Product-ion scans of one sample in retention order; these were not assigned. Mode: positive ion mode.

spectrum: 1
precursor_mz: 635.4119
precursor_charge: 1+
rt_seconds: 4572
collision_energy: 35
MZ: [618.3412,617.5773,606.0582,596.0369,589.4423,564.3654,526.3315,522.4722,521.2057,494.9390,478.8789,293.3131]
rel_int: [37,85,34,22,60,100,11,35,20,41,60,8]

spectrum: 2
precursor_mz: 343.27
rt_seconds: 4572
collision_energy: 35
MZ: [325.3403,294.2684]
rel_int: [100,3]

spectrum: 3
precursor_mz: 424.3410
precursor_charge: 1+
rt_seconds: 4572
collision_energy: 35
MZ: [406.6890,382.8758,365.2578,361.1645,329.3892,282.7687,281.1158,268.9963,267.3047,263.2901,245.3101,241.0863,207.1921,193.1630,179.2201,175.1096,165.0476,161.0878,150.9885,149.0531,147.0499,144.0228]
rel_int: [11,9,28,20,20,9,28,18,13,37,100,15,14,54,10,79,13,23,20,22,8,8]

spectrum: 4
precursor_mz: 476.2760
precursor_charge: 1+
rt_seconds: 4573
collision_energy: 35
MZ: [458.2745,415.2397,335.3071,261.3202,243.2948]
rel_int: [100,6,42,4,2]

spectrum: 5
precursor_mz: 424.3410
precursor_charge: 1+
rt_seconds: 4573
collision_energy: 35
MZ: [365.1854,309.1261,295.1095,283.0314,281.1677,269.2107,263.3177,255.0862,246.2987,245.2455,221.1623,207.2164,189.1184,178.9771,175.1499,165.1115,163.0811,161.1344,156.9651,149.1441,147.1146,135.0815]
rel_int: [16,11,11,18,16,20,40,13,44,100,11,14,26,19,29,16,17,26,13,11,19,11]

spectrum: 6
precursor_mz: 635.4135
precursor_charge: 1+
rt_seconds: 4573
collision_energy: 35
MZ: [617.4753,599.1191,575.4938,557.2355,543.3311,537.3093,535.5328,507.2584,501.8005,495.4335,490.2568,475.0796,459.0190,433.3552,406.9492,385.1204,354.2736,277.1265,271.7760,271.1284,265.1453,254.7256]
rel_int: [100,14,13,23,8,13,45,9,13,17,14,12,19,10,10,14,11,10,20,9,12,8]

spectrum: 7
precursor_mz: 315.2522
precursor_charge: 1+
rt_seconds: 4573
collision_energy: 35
MZ: [299.1049,298.1491,280.2212,253.1805]
rel_int: [2,100,52,2]

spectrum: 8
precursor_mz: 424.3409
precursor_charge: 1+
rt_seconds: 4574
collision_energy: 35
MZ: [365.3369,308.9149,297.0232,295.2258,283.2481,269.2086,255.2381,245.1851,241.1947,202.9483,197.0064,189.1230,181.0415,179.0370,175.1628,167.1085,165.0371,160.8661,149.0699,146.8937,135.0247,132.9617]
rel_int: [18,12,10,21,12,11,15,100,14,18,11,17,9,12,30,16,10,12,11,10,9,13]

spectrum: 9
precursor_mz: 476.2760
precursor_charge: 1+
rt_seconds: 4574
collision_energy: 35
MZ: [458.1853,415.1101,335.2657,304.3217,261.1405,243.2327]
rel_int: [100,7,38,3,4,3]

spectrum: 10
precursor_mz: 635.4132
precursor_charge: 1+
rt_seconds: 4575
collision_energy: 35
MZ: [617.5205,616.8829,599.4766,478.8254,475.1008,418.1407,320.3430]
rel_int: [22,51,100,25,21,18,35]

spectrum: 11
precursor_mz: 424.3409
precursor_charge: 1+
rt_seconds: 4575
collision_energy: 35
MZ: [407.8394,407.1377,343.1586,309.2122,295.3470,284.2768,269.2586,263.3028,255.2696,246.2364,245.2711,227.9944,221.1586,203.1730,189.0360,181.9822,180.1140,176.1033,171.1863,147.1776,144.1827,134.0762]
rel_int: [47,54,24,60,27,24,100,43,32,44,92,25,32,40,57,39,49,39,26,29,31,26]

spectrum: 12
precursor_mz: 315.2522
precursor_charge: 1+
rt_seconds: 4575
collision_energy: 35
MZ: [298.3129,297.6791,283.8161,280.2911,182.1858]
rel_int: [100,13,3,48,2]

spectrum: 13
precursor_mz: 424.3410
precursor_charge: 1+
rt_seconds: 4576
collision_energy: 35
MZ: [407.3002,384.3898,378.9091,367.2656,365.2353,329.7012,328.2061,321.3854,298.0735,281.2256,269.2352,264.1463,263.2553,256.2816,246.1649,207.1585,193.0212,180.9381,179.1572,175.1852,161.0017,153.9936]
rel_int: [100,11,11,32,25,21,14,12,12,27,10,40,32,11,26,26,11,29,14,28,38,26]

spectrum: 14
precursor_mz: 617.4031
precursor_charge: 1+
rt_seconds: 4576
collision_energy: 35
MZ: [600.3447,599.3397,593.0239,581.4847,575.8734,574.0877,559.3837,541.8330,535.5320,525.5581,506.2753,491.4084,453.2932,451.4196,443.3029,441.4016,414.8339,409.1011,408.2890,349.2437,327.3203,267.0980]
rel_int: [9,100,12,15,12,4,7,3,4,3,17,12,9,8,5,7,10,5,5,6,3,3]

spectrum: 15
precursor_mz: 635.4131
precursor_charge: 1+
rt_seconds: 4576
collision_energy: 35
MZ: [624.8729,619.4469,618.4398,617.7735,617.1494,600.4114,592.5695,590.8211,583.5945,581.9836,575.2085,567.2690,520.4802,495.6575,473.7982,454.2848,442.6996,419.4478,411.0510,350.1970,347.4177]
rel_int: [35,21,16,32,27,100,10,29,40,39,16,9,12,11,9,22,13,7,11,15,17]

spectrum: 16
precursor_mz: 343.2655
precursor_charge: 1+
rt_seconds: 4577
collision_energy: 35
MZ: [325.2341,307.1775]
rel_int: [100,3]

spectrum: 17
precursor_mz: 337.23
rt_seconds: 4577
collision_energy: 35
MZ: [321.1044,319.2510,308.2145,305.3172,301.0770,296.2701,292.3342,277.1930,275.2697,253.1970,245.2306,237.2667,220.8794,217.2032,212.9590,207.1469,193.2369,191.8061,191.0008,164.9933,144.9565,125.0811]
rel_int: [8,100,31,9,20,7,73,9,14,15,31,12,10,13,8,9,16,7,12,10,8,15]

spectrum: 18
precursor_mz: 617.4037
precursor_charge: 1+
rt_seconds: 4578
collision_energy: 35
MZ: [600.3566,599.2952,598.4478,597.2432,589.5665,585.3900,581.3699,571.0273,559.1177,503.1276,500.1806,441.4494,425.1473,423.4922,419.2717,396.1325,386.0336,350.0594,348.8336,329.4012,291.1202,195.0309]
rel_int: [6,100,18,4,7,10,14,11,5,4,5,14,5,11,6,4,4,6,5,5,5,4]

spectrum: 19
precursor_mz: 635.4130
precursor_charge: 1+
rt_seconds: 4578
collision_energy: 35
MZ: [618.4504,563.3630,552.6458,522.1563,478.9614]
rel_int: [100,25,13,16,12]

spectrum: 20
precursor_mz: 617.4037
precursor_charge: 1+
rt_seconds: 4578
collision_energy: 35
MZ: [601.2422,600.3528,573.1605,569.0295,470.5096,415.0479,369.8245,237.1992,195.2156]
rel_int: [25,100,5,27,10,6,3,23,7]

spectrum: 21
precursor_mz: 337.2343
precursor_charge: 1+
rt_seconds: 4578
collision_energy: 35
MZ: [322.1465,319.3613,318.7147,301.2220,295.0218,293.2229,285.1902,281.2583,279.3222,277.1431,261.2474,249.2115,247.2861,243.2123,235.1761,227.2259,195.2437,191.1573,186.9195,178.1818,149.0716,122.9342]
rel_int: [17,100,12,6,21,7,11,17,17,10,12,16,5,10,9,8,6,6,6,7,7,5]

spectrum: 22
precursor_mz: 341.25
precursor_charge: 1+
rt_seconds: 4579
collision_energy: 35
MZ: [323.2486,313.1973,309.2438,305.1844,247.2626,174.9974]
rel_int: [100,3,2,4,4,2]

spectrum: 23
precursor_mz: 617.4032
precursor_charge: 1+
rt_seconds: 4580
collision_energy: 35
MZ: [600.2565,599.2078,587.6994,571.9005,570.8429,552.9484,503.1429,501.1411,493.2772,492.3507,476.5679,475.3872,465.8793,441.3752,426.1207,423.3509,407.8062,350.0045,349.2915,340.2587,311.3478,309.3007]
rel_int: [11,100,4,3,3,7,2,3,5,4,3,4,7,4,3,13,3,4,3,2,5,3]

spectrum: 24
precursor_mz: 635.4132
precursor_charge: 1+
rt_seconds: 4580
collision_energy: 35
MZ: [618.8779,617.9733,600.1943,590.5399,589.8482,562.8809,550.0527,547.0031,456.5592,453.5114,403.0772]
rel_int: [14,100,91,20,9,19,19,85,25,10,6]

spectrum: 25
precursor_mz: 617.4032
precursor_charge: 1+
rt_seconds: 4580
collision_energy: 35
MZ: [600.4384,582.3966,573.6651,543.9089,539.5927,521.2407,517.2069,505.0556,486.3127,452.0341,444.4734,442.3293,407.9807,403.3657,402.3485,394.2437,379.2709,369.2817,365.3837,349.2106,277.1852,259.2503]
rel_int: [100,27,8,6,11,14,12,17,4,11,5,11,6,19,6,12,6,9,4,12,5,4]

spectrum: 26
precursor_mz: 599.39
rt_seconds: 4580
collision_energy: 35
MZ: [581.4070,571.2687,563.2555,487.2043,486.4199,449.2352,441.3160,425.3333,423.3695,421.3510,405.4022,403.2303,369.4202,363.4052,351.1348,289.3582,253.2310,247.2434,215.1064,201.1057,174.9530,173.0654]
rel_int: [100,15,4,4,7,4,17,8,44,10,14,4,4,7,9,6,7,8,13,4,9,9]

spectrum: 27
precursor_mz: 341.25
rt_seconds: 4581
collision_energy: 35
MZ: [323.3672,305.2927,247.3018,217.0595,211.0855,151.0945,135.0819]
rel_int: [100,2,4,3,2,2,3]

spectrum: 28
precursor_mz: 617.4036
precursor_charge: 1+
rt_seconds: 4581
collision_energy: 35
MZ: [608.6444,600.8329,600.2311,599.5876,581.3051,576.7341,565.5876,564.6912,558.6442,523.5861,500.7322,485.4905,477.7033,450.8265,448.1697,442.3427,421.4580,405.3873,400.2903,392.2939,387.3823,295.2437]
rel_int: [10,23,100,81,7,10,16,12,7,7,8,18,7,14,6,6,8,14,9,5,9,17]

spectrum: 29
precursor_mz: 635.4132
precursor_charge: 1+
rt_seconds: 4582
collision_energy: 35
MZ: [628.2285,620.4951,619.4033,617.2760,615.8929,612.3848,603.1716,601.4281,599.0598,591.5575,590.9171,579.2812,576.4508,524.0070,519.2101,505.7047,497.9175,489.6620,478.5405,363.3610,349.3936,323.3398]
rel_int: [39,48,100,12,38,32,14,13,10,41,13,29,25,27,19,14,34,11,14,27,12,39]

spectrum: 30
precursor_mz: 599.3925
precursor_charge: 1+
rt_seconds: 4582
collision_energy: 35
MZ: [581.5064,571.2957,545.7236,539.3534,507.7024,441.4991,435.5199,423.3782,419.0583,411.6861,405.4440,402.3319,383.4624,379.1633,375.2156,365.3140,351.1296,291.1252,272.9681,233.1572,229.2835,189.1897]
rel_int: [100,7,5,5,9,15,8,57,5,8,15,8,7,5,5,11,8,7,5,6,4,8]

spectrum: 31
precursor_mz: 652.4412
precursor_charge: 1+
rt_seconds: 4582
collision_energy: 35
MZ: [635.2511,634.3322,630.9600,617.2374,616.5850,599.0969,588.1442,585.0463,581.3260,521.5071,460.5045,439.8535,434.6500,421.8174,394.1215,337.2638,270.3106,263.3198]
rel_int: [91,92,10,21,33,68,17,14,9,27,38,32,18,100,13,7,18,9]

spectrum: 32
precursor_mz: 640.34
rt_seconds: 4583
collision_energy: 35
MZ: [622.2195,604.3561,586.3466,556.3002,538.4717,478.5123,337.3821,261.1778]
rel_int: [100,41,15,80,5,2,3,2]

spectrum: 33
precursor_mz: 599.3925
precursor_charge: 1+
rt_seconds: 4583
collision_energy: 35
MZ: [582.2562,581.3925,580.1904,563.5279,539.2691,501.4910,486.2734,441.3632,423.3088,411.1816,405.3550,403.2803,386.4328,372.3385,365.1187,351.1296,297.2327,285.2189,257.2540,247.2233,205.2390,187.1212]
rel_int: [5,100,5,4,8,5,5,38,56,4,31,6,4,8,7,10,7,4,7,7,4,5]

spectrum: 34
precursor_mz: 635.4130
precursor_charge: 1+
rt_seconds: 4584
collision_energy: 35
MZ: [627.9245,620.5768,619.4637,618.7429,601.4936,583.0252,563.2416,505.4773,463.1234,414.2938,330.2607]
rel_int: [100,6,14,49,49,12,11,15,84,58,22]

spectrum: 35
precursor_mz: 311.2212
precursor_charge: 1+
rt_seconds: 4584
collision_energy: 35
MZ: [293.2304,289.9523,275.2468,253.1402,251.0861,198.9273,197.0434,114.9495]
rel_int: [100,2,22,6,2,2,3,3]

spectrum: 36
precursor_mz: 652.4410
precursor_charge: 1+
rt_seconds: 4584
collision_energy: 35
MZ: [635.4210,634.5576,617.3878,616.7601,609.1089,599.4099,586.3471,560.3915,539.1199,509.4478,505.4036,467.7063,450.5343,441.2065,423.4052,357.7033,338.2799,337.3824,326.0942,287.1844]
rel_int: [37,58,75,89,4,100,2,9,4,5,9,11,19,15,8,2,14,15,22,13]

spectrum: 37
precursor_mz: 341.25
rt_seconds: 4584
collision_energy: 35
MZ: [323.2415,313.2225,280.2526,247.1183,237.2902,149.1705,146.8826,120.9954]
rel_int: [100,3,2,3,3,2,4,4]

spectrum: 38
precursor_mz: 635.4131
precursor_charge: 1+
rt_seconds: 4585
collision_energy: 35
MZ: [620.5184,619.1807,618.4786,605.2531,601.3528,596.7904,596.1349,582.4983,523.9135,507.8747,502.3530,474.3785,455.3074,396.4767,375.8389,362.9256,355.2634,285.0403]
rel_int: [33,100,35,15,84,12,9,6,11,5,4,11,6,9,23,5,9,5]

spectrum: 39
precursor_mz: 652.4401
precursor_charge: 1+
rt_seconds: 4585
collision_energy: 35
MZ: [634.8990,620.2029,617.5193,616.8062,608.6447,599.5482,596.1091,592.5876,441.3869,423.4004,408.3333,403.4877,382.4685,337.7150,245.1806]
rel_int: [65,8,76,100,11,75,25,28,28,22,17,10,33,93,18]

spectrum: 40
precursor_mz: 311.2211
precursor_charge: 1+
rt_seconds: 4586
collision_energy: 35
MZ: [293.2432,275.1898,210.9503,197.1834]
rel_int: [100,18,2,2]

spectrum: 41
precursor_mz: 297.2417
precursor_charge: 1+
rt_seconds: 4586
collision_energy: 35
MZ: [279.1660,261.1274,239.0190,213.0183]
rel_int: [100,6,5,4]

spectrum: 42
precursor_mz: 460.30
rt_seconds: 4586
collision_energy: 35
MZ: [442.0680,417.2837,409.9550,399.4860,394.9084,383.2385,370.9930,365.3993,361.2258,213.1548]
rel_int: [21,6,73,22,52,14,11,100,77,11]

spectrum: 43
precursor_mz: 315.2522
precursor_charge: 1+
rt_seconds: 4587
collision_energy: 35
MZ: [297.9424,297.0818,279.1877,260.9796]
rel_int: [4,100,47,4]

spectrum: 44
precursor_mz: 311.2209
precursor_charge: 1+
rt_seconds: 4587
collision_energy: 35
MZ: [293.2056,275.2048,265.2499,257.0183,253.0634,250.9194,213.0896,211.0267,137.0601]
rel_int: [100,20,4,3,4,2,3,4,3]

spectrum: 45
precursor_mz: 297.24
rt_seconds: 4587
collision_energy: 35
MZ: [279.2198,261.2881,239.2346]
rel_int: [100,4,5]

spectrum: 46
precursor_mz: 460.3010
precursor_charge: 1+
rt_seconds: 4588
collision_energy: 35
MZ: [445.3892,442.0540,424.1501,422.3951,417.2007,414.3882,411.0932,401.2417,400.1783,397.3657,393.4839,382.2892,361.0823,328.2776,306.9418,280.2304,267.0801,264.3029,256.9191,252.0369,250.2787,237.2153]
rel_int: [28,100,20,15,11,14,20,22,10,11,15,10,14,22,20,15,13,13,13,17,12,11]

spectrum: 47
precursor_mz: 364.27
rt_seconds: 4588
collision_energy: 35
MZ: [352.0054,349.2129,347.0317,346.1463,328.9952,328.2828,303.3596,296.1247,272.2302,265.1708,255.7773,250.1552,241.1556,235.0305,229.2330,223.2447,221.9715,197.2135,183.1674,152.0563,136.9794,107.0579]
rel_int: [22,11,22,100,11,23,8,8,9,7,15,6,31,12,15,11,5,5,7,12,8,8]

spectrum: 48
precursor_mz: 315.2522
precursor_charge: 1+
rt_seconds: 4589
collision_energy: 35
MZ: [297.1502,283.1065,279.1948]
rel_int: [100,2,54]

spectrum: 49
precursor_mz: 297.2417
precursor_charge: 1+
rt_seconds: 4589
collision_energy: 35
MZ: [279.1888,261.2868,250.9360,243.0860,239.0810,225.2552,221.0295,211.1137,208.9066,196.8998,177.0372,139.0619]
rel_int: [100,4,3,2,5,2,2,2,2,3,2,2]

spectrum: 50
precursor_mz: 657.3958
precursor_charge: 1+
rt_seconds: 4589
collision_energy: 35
MZ: [644.4117,639.4167,625.8363,593.3505,577.4656,537.3856,523.4208,481.4786,455.1955,423.1944,345.8228,217.1546]
rel_int: [10,5,6,4,3,4,3,100,3,3,5,5]

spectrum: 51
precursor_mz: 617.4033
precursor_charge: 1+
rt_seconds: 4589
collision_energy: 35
MZ: [603.5613,602.2064,601.5398,600.8286,584.2451,583.3005,577.8480,565.9728,554.1218,541.3026,539.1121,519.3083,488.2250,464.7034,456.7626,393.3242,389.4633,351.3927,250.9431]
rel_int: [31,6,100,34,20,11,15,3,7,6,3,21,25,10,13,7,23,14,8]

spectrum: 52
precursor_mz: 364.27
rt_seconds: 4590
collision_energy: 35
MZ: [350.2585,347.2575,346.1004,328.2052,323.1838,318.9824,310.9403,277.1121,262.9919,256.9652,256.2773,241.2159,234.1654,229.0301,177.1428,166.0046,152.8859,152.0626,151.1169,135.0638,113.9542,112.9809]
rel_int: [15,23,100,15,73,20,47,32,6,14,50,9,8,26,42,8,16,65,69,7,7,27]

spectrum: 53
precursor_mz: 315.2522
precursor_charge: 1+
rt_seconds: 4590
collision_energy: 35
MZ: [298.2040,297.1424,279.1963]
rel_int: [4,100,60]

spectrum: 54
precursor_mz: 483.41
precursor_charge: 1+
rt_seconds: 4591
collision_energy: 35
MZ: [465.2747,424.3860,406.3938,326.3002,158.1348]
rel_int: [3,100,20,2,3]

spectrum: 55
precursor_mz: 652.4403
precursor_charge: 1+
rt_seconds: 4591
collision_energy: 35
MZ: [635.9777,635.1118,621.1457,619.4576,618.1102,612.2482,600.7017,599.5789,595.9628,595.3177,593.1259,583.5405,581.4128,565.9529,561.4114,540.6371,494.2891,491.3826,459.0558,431.7150,371.3596,367.4129]
rel_int: [67,43,13,9,100,21,19,27,10,8,33,7,8,22,6,12,10,17,12,6,8,20]

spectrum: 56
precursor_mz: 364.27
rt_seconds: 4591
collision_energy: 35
MZ: [346.1454,340.9340,336.2013,328.8369,323.2133,318.3798,294.3304,283.1701,279.0984,273.1057,270.3229,269.0455,217.1469,208.8879,171.0648,163.1335,159.1792,151.9342,140.9371,135.1237,123.0784,115.0132]
rel_int: [100,8,9,11,23,11,6,9,11,4,7,6,10,4,19,5,7,14,6,5,8,8]

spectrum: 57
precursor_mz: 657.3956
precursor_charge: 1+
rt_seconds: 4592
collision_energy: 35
MZ: [640.2054,639.3028,561.4665,522.0359,481.3678,377.4000,313.3327]
rel_int: [5,13,6,2,100,2,3]

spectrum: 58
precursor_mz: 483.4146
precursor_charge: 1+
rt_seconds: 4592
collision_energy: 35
MZ: [465.5486,424.4645,406.3764,378.2392,157.9527]
rel_int: [3,100,23,3,4]

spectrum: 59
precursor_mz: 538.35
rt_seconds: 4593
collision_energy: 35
MZ: [520.4146,506.5447,503.1309,490.4375,478.4092,429.6982,425.3788,410.4872,407.9645,241.2130,184.0854]
rel_int: [100,2,5,4,3,2,5,2,4,3,16]

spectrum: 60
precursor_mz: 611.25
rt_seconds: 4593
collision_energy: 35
MZ: [596.2443,594.3525,593.4534,592.4490,583.4724,575.2350,568.6358,562.2944,549.1327,539.5345,535.6243,476.3909,431.0712,430.3929,428.4011,386.0086,326.3004,325.3630,313.3784,304.2957,299.1683,265.0618]
rel_int: [6,6,12,12,27,4,6,4,9,8,6,100,10,37,4,16,5,15,24,14,37,6]

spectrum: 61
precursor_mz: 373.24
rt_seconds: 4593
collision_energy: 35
MZ: [358.0213,356.0305,355.3095,354.6831,345.3333,337.1786,331.1802,330.1652,328.0012,327.2473,312.9296,297.3612,285.1227,279.2976,265.1077,237.0457,221.1216,211.1828,196.0362,169.0893,146.8707,130.9025]
rel_int: [3,3,100,38,18,18,26,17,3,14,6,8,6,59,5,4,5,4,11,5,3,19]

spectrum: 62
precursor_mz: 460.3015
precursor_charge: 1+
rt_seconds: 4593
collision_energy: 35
MZ: [451.2662,443.0518,442.1279,441.0748,436.3032,429.0822,425.0786,424.1269,417.2151,413.8667,411.1662,399.9275,393.3080,381.6898,371.0833,369.1978,296.8017,273.2864,268.1577,218.1283,209.1798,183.8081]
rel_int: [10,45,100,29,7,14,11,32,16,18,13,38,15,11,29,8,14,19,8,19,9,7]

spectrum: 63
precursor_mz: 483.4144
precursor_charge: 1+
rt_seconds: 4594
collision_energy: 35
MZ: [465.3564,424.4645,406.3758,360.4228,158.0065]
rel_int: [7,100,30,3,5]

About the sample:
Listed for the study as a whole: food metagenome, blank sample
Acquired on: LTQ-FT (Thermo Fisher Scientific)
Sample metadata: organism: food metagenome; food: Pork hum
Title: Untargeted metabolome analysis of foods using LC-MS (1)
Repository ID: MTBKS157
